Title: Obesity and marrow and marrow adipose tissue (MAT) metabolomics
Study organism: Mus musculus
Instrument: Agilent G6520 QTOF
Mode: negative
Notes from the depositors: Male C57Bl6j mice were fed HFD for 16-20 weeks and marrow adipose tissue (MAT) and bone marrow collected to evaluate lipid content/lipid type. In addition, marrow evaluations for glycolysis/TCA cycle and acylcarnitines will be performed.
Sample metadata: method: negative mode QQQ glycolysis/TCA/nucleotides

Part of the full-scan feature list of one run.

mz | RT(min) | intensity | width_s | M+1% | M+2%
270.900 | 28.18 | 1.0e3 | 16 | - | -
765.350 | 28.18 | 9.7e2 | 60 | - | -
477.275 | 28.18 | 9.4e2 | 11 | - | -
289.097 | 28.18 | 9.3e2 | 15 | - | -
404.997 | 28.18 | 9.2e2 | 131 | - | -
214.918 | 28.20 | 8.9e2 | 16 | - | -
293.178 | 28.20 | 8.6e2 | 8 | - | -
291.099 | 28.21 | 1.1e3 | 27 | - | -
297.156 | 28.21 | 1.0e3 | 25 | - | -
475.280 | 28.21 | 9.1e2 | 11 | - | -
212.932 | 28.23 | 1.8e3 | 234 | - | -
391.127 | 28.23 | 8.7e2 | 7 | - | -
519.281 | 28.25 | 1.0e3 | 22 | - | -
404.994 | 28.25 | 8.8e2 | 9 | - | -
177.042 | 28.26 | 1.4e3 | 139 | - | -
531.295 | 28.28 | 1.5e3 | 21 | - | -
276.935 | 28.28 | 1.2e3 | 11 | - | -
447.275 | 28.28 | 1.2e3 | 10 | - | -
500.266 | 28.30 | 1.1e3 | 50 | - | -
637.350 | 28.31 | 1.1e3 | 14 | - | -
343.108 | 28.31 | 8.2e2 | 33 | - | -
727.364 | 28.33 | 1.3e3 | 118 | - | -
367.069 | 28.35 | 9.2e2 | 29 | - | -
440.876 | 28.35 | 8.5e2 | 96 | - | -
293.180 | 28.35 | 8.4e2 | 12 | - | -
402.150 | 28.35 | 7.9e2 | 11 | - | -
502.260 | 28.36 | 1.5e3 | 26 | - | -
491.274 | 28.36 | 1.2e3 | 29 | - | -
445.243 | 28.38 | 1.1e3 | 8 | - | -
514.290 | 28.38 | 9.7e2 | 29 | - | -
477.268 | 28.38 | 9.2e2 | 23 | - | -
699.366 | 28.38 | 8.9e2 | 11 | 65 | -
329.931 | 28.38 | 8.2e2 | 7 | - | -
233.061 | 28.40 | 1.1e3 | 10 | - | -
360.147 | 28.41 | 9.6e2 | 22 | - | -
448.263 | 28.41 | 8.0e2 | 15 | - | -
511.282 | 28.41 | 7.9e2 | 11 | - | -
673.349 | 28.43 | 1.3e3 | 67 | - | -
459.310 | 28.43 | 1.0e3 | 13 | - | -
504.294 | 28.45 | 1.5e3 | 10 | - | -
275.108 | 28.46 | 1.2e3 | 57 | - | -
665.337 | 28.46 | 9.7e2 | 44 | - | -
372.141 | 28.46 | 8.2e2 | 20 | - | -
418.233 | 28.48 | 1.2e3 | 16 | - | -
318.067 | 28.48 | 9.9e2 | 32 | - | -
293.894 | 28.50 | 1.2e3 | 148 | - | -
293.178 | 28.50 | 1.0e3 | 10 | - | -
755.379 | 28.50 | 9.1e2 | 40 | - | -
544.302 | 28.50 | 8.7e2 | 26 | - | -
545.287 | 28.50 | 8.0e2 | 6 | - | -
285.100 | 28.51 | 8.5e2 | 14 | - | -
391.127 | 28.51 | 8.2e2 | 6 | - | -
208.074 | 28.53 | 1.3e3 | 104 | - | -
177.039 | 28.53 | 1.1e3 | 11 | - | -
352.862 | 28.55 | 8.8e2 | 10 | - | -
518.283 | 28.55 | 7.9e2 | 32 | - | -
317.096 | 28.58 | 1.4e3 | 41 | - | -
474.251 | 28.58 | 1.1e3 | 9 | - | -
276.053 | 28.60 | 1.7e3 | 285 | - | -
326.023 | 28.60 | 1.6e3 | 11 | - | -
505.282 | 28.61 | 1.6e3 | 45 | 39 | -
531.297 | 28.61 | 1.3e3 | 13 | - | -
445.244 | 28.61 | 9.6e2 | 6 | - | -
527.274 | 28.61 | 9.3e2 | 7 | - | -
464.275 | 28.61 | 8.4e2 | 19 | - | -
276.934 | 28.63 | 1.5e3 | 77 | - | -
516.283 | 28.63 | 1.0e3 | 4 | - | -
431.182 | 28.63 | 9.1e2 | 15 | - | -
356.997 | 28.65 | 1.3e3 | 159 | - | -
294.890 | 28.65 | 9.7e2 | 21 | - | -
543.294 | 28.65 | 9.3e2 | 16 | - | -
330.088 | 28.65 | 8.2e2 | 9 | - | -
248.046 | 28.66 | 2.1e3 | 111 | - | -
586.345 | 28.66 | 8.6e2 | 134 | - | -
389.123 | 28.68 | 1.7e3 | 75 | - | -
485.265 | 28.68 | 1.0e3 | 9 | - | -
291.097 | 28.68 | 9.3e2 | 13 | - | -
270.937 | 28.68 | 9.3e2 | 15 | - | -
263.057 | 28.68 | 9.1e2 | 50 | - | -
499.279 | 28.70 | 1.2e3 | 82 | - | -
447.267 | 28.70 | 1.1e3 | 51 | - | -
432.265 | 28.70 | 9.4e2 | 28 | - | -
528.287 | 28.70 | 8.8e2 | 22 | - | -
391.124 | 28.71 | 8.8e2 | 23 | 39 | -
209.065 | 28.73 | 1.3e3 | 11 | - | -
438.969 | 28.73 | 9.0e2 | 44 | - | -
401.197 | 28.73 | 8.8e2 | 16 | - | -
637.346 | 28.75 | 1.1e3 | 15 | - | -
475.290 | 28.75 | 9.4e2 | 12 | - | -
623.329 | 28.75 | 8.9e2 | 12 | - | -
214.916 | 28.75 | 7.9e2 | 52 | - | -
390.131 | 28.76 | 1.5e3 | 123 | - | -
390.253 | 28.76 | 9.6e2 | 32 | - | -
358.158 | 28.76 | 8.2e2 | 69 | - | -
446.242 | 28.78 | 1.3e3 | 99 | - | -
294.893 | 28.78 | 8.5e2 | 8 | - | -
335.906 | 28.79 | 1.6e3 | 235 | - | -
462.268 | 28.79 | 1.6e3 | 11 | - | -
516.287 | 28.79 | 1.2e3 | 38 | - | -
460.239 | 28.81 | 1.3e3 | 21 | - | -
132.869 | 28.81 | 1.0e3 | 26 | - | -
664.337 | 28.81 | 8.3e2 | 22 | - | -
316.066 | 28.83 | 2.1e3 | 143 | - | -
331.105 | 28.83 | 2.0e3 | 63 | - | -
531.298 | 28.83 | 1.4e3 | 86 | - | -
233.061 | 28.83 | 1.1e3 | 10 | - | -
291.104 | 28.83 | 8.5e2 | 10 | - | -
545.294 | 28.84 | 1.0e3 | 26 | - | -
367.067 | 28.84 | 9.2e2 | 10 | - | -
214.918 | 28.84 | 9.1e2 | 8 | - | -
306.062 | 28.84 | 8.0e2 | 8 | - | -
360.142 | 28.86 | 1.1e3 | 19 | - | -
527.281 | 28.86 | 1.0e3 | 133 | - | -
543.298 | 28.86 | 9.2e2 | 17 | - | -
623.319 | 28.86 | 8.0e2 | 12 | - | -
445.237 | 28.88 | 1.2e3 | 13 | - | -
330.085 | 28.88 | 8.3e2 | 8 | - | -
329.095 | 28.89 | 1.9e3 | 219 | - | -
367.065 | 28.89 | 1.0e3 | 33 | - | -
491.275 | 28.89 | 1.0e3 | 60 | - | -
431.179 | 28.89 | 9.2e2 | 7 | - | -
504.283 | 28.93 | 1.2e3 | 16 | - | -
502.265 | 28.93 | 1.2e3 | 6 | - | -
297.034 | 28.93 | 8.1e2 | 15 | - | -
473.275 | 28.94 | 1.4e3 | 12 | - | -
317.093 | 28.94 | 1.3e3 | 23 | - | -
275.106 | 28.94 | 9.3e2 | 12 | - | -
374.143 | 28.96 | 8.2e2 | 40 | - | -
341.035 | 28.98 | 1.8e3 | 308 | - | -
699.360 | 28.98 | 1.3e3 | 49 | - | -
285.104 | 28.98 | 8.7e2 | 12 | - | -
330.090 | 28.98 | 8.0e2 | 11 | - | -
180.991 | 29.03 | 1.9e3 | 156 | - | -
346.097 | 29.03 | 1.2e3 | 44 | - | -
490.280 | 29.03 | 1.2e3 | 13 | - | -
294.891 | 29.03 | 1.1e3 | 14 | - | -
388.975 | 29.03 | 8.3e2 | 5 | - | -
502.264 | 29.04 | 1.5e3 | 50 | - | -
177.042 | 29.04 | 1.2e3 | 25 | - | -
416.271 | 29.04 | 9.9e2 | 86 | - | -
344.984 | 29.04 | 8.0e2 | 34 | - | -
195.812 | 29.06 | 1.3e3 | 146 | - | -
275.107 | 29.06 | 9.8e2 | 23 | - | -
637.342 | 29.08 | 9.8e2 | 35 | - | -
416.274 | 29.09 | 1.1e3 | 15 | - | -
318.067 | 29.09 | 7.9e2 | 9 | - | -
253.016 | 29.11 | 1.4e3 | 35 | - | -
474.257 | 29.11 | 1.0e3 | 24 | - | -
291.099 | 29.11 | 8.6e2 | 15 | - | -
290.069 | 29.11 | 8.0e2 | 20 | - | -
193.057 | 29.11 | 7.9e2 | 28 | - | -
329.928 | 29.16 | 1.0e3 | 66 | - | -
418.235 | 29.16 | 8.8e2 | 17 | - | -
199.806 | 29.18 | 8.3e2 | 77 | - | -
473.265 | 29.19 | 1.2e3 | 7 | - | -
753.381 | 29.19 | 8.6e2 | 22 | - | -
518.291 | 29.19 | 8.4e2 | 5 | - | -
673.356 | 29.21 | 1.3e3 | 42 | - | -
372.139 | 29.21 | 9.2e2 | 81 | - | -
623.323 | 29.21 | 9.1e2 | 19 | - | -
317.097 | 29.24 | 1.6e3 | 48 | - | -
389.124 | 29.24 | 1.6e3 | 34 | - | -
195.035 | 29.24 | 1.0e3 | 59 | - | -
318.072 | 29.24 | 9.9e2 | 26 | - | -
458.221 | 29.24 | 8.7e2 | 8 | - | -
475.276 | 29.24 | 8.1e2 | 10 | - | -
359.111 | 29.24 | 8.0e2 | 19 | - | -
490.284 | 29.26 | 1.1e3 | 55 | - | -
460.234 | 29.26 | 9.2e2 | 28 | - | -
198.955 | 29.26 | 9.0e2 | 10 | - | -
485.270 | 29.26 | 8.6e2 | 5 | - | -
333.112 | 29.26 | 8.1e2 | 15 | - | -
195.814 | 29.28 | 9.6e2 | 7 | - | -
253.020 | 29.29 | 1.6e3 | 23 | - | -
250.983 | 29.33 | 2.0e3 | 34 | - | -
293.180 | 29.33 | 1.0e3 | 31 | - | -
419.217 | 29.33 | 1.0e3 | 11 | - | -
297.157 | 29.33 | 9.3e2 | 21 | - | -
221.844 | 29.33 | 9.0e2 | 69 | - | -
505.281 | 29.34 | 1.2e3 | 75 | - | -
297.035 | 29.34 | 9.6e2 | 18 | - | -
348.888 | 29.36 | 1.2e3 | 9 | - | -
431.185 | 29.36 | 8.1e2 | 8 | - | -
331.926 | 29.38 | 1.1e3 | 28 | - | -
250.052 | 29.38 | 8.6e2 | 8 | - | -
431.179 | 29.39 | 9.8e2 | 36 | - | -
422.232 | 29.39 | 8.8e2 | 59 | - | -
338.900 | 29.41 | 1.3e3 | 127 | - | -
326.023 | 29.42 | 1.4e3 | 8 | - | -
458.227 | 29.42 | 8.1e2 | 18 | - | -
270.901 | 29.44 | 1.3e3 | 22 | - | -
445.234 | 29.44 | 9.8e2 | 19 | - | -
291.101 | 29.44 | 9.8e2 | 30 | - | -
545.298 | 29.44 | 9.0e2 | 28 | - | -
532.309 | 29.46 | 9.2e2 | 63 | - | -
480.976 | 29.46 | 8.9e2 | 66 | - | -
285.103 | 29.46 | 8.9e2 | 27 | - | -
544.300 | 29.47 | 9.8e2 | 6 | - | -
275.056 | 29.49 | 9.1e2 | 47 | - | -
423.094 | 29.51 | 8.8e2 | 38 | - | -
